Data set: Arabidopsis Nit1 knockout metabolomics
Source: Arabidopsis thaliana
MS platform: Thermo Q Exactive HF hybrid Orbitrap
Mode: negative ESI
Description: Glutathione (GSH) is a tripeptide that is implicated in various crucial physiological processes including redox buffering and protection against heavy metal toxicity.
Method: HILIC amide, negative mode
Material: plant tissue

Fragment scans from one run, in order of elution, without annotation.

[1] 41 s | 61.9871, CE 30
DOMINANT [> 60 %]	61.9870

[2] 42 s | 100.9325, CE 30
DOMINANT [> 60 %]	100.9324
MAJOR [25–60 %]	99.9247
TRACE [≤ 5 %]	100.9035

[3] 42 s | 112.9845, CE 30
DOMINANT [> 60 %]	85.9375; 72.5813; 54.7412; 53.4195

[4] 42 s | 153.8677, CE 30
DOMINANT [> 60 %]	153.8679
TRACE [≤ 5 %]	61.9872

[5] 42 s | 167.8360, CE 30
DOMINANT [> 60 %]	132.8669
MAJOR [25–60 %]	167.8360

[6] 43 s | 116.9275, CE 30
DOMINANT [> 60 %]	116.9274
MINOR [5–25 %]	99.9246
TRACE [≤ 5 %]	73.0282

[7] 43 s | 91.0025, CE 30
DOMINANT [> 60 %]	80.6567; 66.4524

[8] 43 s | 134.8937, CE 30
DOMINANT [> 60 %]	134.8938
TRACE [≤ 5 %]	99.9253; 103.9427

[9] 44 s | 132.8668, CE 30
DOMINANT [> 60 %]	132.8669
MINOR [5–25 %]	115.0024
TRACE [≤ 5 %]	71.0126; 126.9957; 82.9626; 68.0796

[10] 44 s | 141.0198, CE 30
DOMINANT [> 60 %]	114.0087; 141.0196
MINOR [5–25 %]	65.0133

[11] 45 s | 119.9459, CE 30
DOMINANT [> 60 %]	61.9871
TRACE [≤ 5 %]	65.2228; 69.5766; 70.9431

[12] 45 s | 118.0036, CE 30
DOMINANT [> 60 %]	118.0037
MINOR [5–25 %]	65.9973; 100.9249

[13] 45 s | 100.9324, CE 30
DOMINANT [> 60 %]	100.9324
TRACE [≤ 5 %]	78.0748; 83.9063

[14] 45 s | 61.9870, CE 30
DOMINANT [> 60 %]	61.9870

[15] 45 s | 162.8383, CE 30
DOMINANT [> 60 %]	162.8384
MINOR [5–25 %]	61.9870
TRACE [≤ 5 %]	116.9196; 118.9232; 142.9243; 53.0521

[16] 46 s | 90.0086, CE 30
DOMINANT [> 60 %]	90.0086

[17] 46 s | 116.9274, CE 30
DOMINANT [> 60 %]	116.9275
MINOR [5–25 %]	99.9247; 90.0086
TRACE [≤ 5 %]	73.0282

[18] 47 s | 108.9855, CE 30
DOMINANT [> 60 %]	81.9745
MINOR [5–25 %]	108.9856

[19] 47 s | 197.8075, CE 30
DOMINANT [> 60 %]	197.8075; 162.8384
MAJOR [25–60 %]	160.8413
TRACE [≤ 5 %]	61.9871; 156.0311; 153.8991

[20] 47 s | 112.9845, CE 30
DOMINANT [> 60 %]	97.8569; 91.3077; 82.4063; 95.5476; 51.7811

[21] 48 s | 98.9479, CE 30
DOMINANT [> 60 %]	98.9479
TRACE [≤ 5 %]	82.9530

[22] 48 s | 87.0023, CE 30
DOMINANT [> 60 %]	87.0023
TRACE [≤ 5 %]	71.5459

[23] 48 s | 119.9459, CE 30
DOMINANT [> 60 %]	61.9871
TRACE [≤ 5 %]	116.9270; 113.9123; 75.9189

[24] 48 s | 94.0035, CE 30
DOMINANT [> 60 %]	94.0033
MINOR [5–25 %]	63.4167; 62.2752

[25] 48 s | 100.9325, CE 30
DOMINANT [> 60 %]	100.9324
TRACE [≤ 5 %]	84.9499

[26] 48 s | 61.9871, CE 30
DOMINANT [> 60 %]	61.9870

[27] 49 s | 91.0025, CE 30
DOMINANT [> 60 %]	69.9883; 78.5736

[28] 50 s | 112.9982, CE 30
DOMINANT [> 60 %]	85.0032; 112.9981
MAJOR [25–60 %]	68.9947
MINOR [5–25 %]	69.0988

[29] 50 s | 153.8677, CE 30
DOMINANT [> 60 %]	153.8678
TRACE [≤ 5 %]	117.3303; 58.2589; 103.1994; 71.5241; 118.8404; 69.1801; 65.8269

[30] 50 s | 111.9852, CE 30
DOMINANT [> 60 %]	84.9741
MINOR [5–25 %]	111.9848; 64.5193; 56.5205; 60.9899; 52.6739

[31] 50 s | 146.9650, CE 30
DOMINANT [> 60 %]	61.9870
MAJOR [25–60 %]	102.9478
MINOR [5–25 %]	87.9241
TRACE [≤ 5 %]	58.9577; 83.9567; 115.0553

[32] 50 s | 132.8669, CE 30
DOMINANT [> 60 %]	132.8669
MINOR [5–25 %]	115.0025
TRACE [≤ 5 %]	71.0127; 51.9889

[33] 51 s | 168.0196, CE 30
DOMINANT [> 60 %]	168.0196
MAJOR [25–60 %]	132.8669

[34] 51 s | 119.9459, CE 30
DOMINANT [> 60 %]	61.9871
TRACE [≤ 5 %]	116.9277; 57.2594; 108.3956

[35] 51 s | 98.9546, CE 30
DOMINANT [> 60 %]	98.9546
MINOR [5–25 %]	97.9301
TRACE [≤ 5 %]	98.9056

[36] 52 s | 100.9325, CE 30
DOMINANT [> 60 %]	100.9324
TRACE [≤ 5 %]	71.8989

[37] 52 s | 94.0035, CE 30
DOMINANT [> 60 %]	94.0035
MAJOR [25–60 %]	64.0055
TRACE [≤ 5 %]	76.9414; 79.1047

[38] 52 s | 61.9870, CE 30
DOMINANT [> 60 %]	61.9871

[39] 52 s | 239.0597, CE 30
DOMINANT [> 60 %]	223.0282
MINOR [5–25 %]	91.0209

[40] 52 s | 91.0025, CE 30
DOMINANT [> 60 %]	74.9894
MINOR [5–25 %]	62.5736; 57.4835; 57.4318

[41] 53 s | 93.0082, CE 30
DOMINANT [> 60 %]	93.0082
MAJOR [25–60 %]	65.0132
MINOR [5–25 %]	65.9972
TRACE [≤ 5 %]	64.0054

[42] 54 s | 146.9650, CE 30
DOMINANT [> 60 %]	61.9871
MAJOR [25–60 %]	102.9474
MINOR [5–25 %]	87.9240; 58.9577
TRACE [≤ 5 %]	87.9964

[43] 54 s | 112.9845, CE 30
DOMINANT [> 60 %]	74.9080; 62.8305; 81.7653

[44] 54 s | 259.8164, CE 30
DOMINANT [> 60 %]	221.8422; 223.8394
MINOR [5–25 %]	259.8170

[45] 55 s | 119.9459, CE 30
DOMINANT [> 60 %]	61.9871
MINOR [5–25 %]	116.9277
TRACE [≤ 5 %]	53.4136; 82.3992; 53.4108; 56.3678; 92.4789; 64.6645

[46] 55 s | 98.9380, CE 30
DOMINANT [> 60 %]	98.9381
MINOR [5–25 %]	92.0017

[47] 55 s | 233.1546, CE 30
DOMINANT [> 60 %]	233.1548
TRACE [≤ 5 %]	196.8772; 188.9421; 116.9196; 176.9410

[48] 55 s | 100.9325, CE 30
DOMINANT [> 60 %]	100.9324
MAJOR [25–60 %]	99.9247
TRACE [≤ 5 %]	100.9593; 100.9035

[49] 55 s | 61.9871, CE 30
DOMINANT [> 60 %]	61.9870

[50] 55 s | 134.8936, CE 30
DOMINANT [> 60 %]	134.8937
TRACE [≤ 5 %]	64.5672; 125.5158; 104.2430

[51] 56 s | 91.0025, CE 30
DOMINANT [> 60 %]	50.0024
MAJOR [25–60 %]	74.9896
MINOR [5–25 %]	50.0352; 68.8788
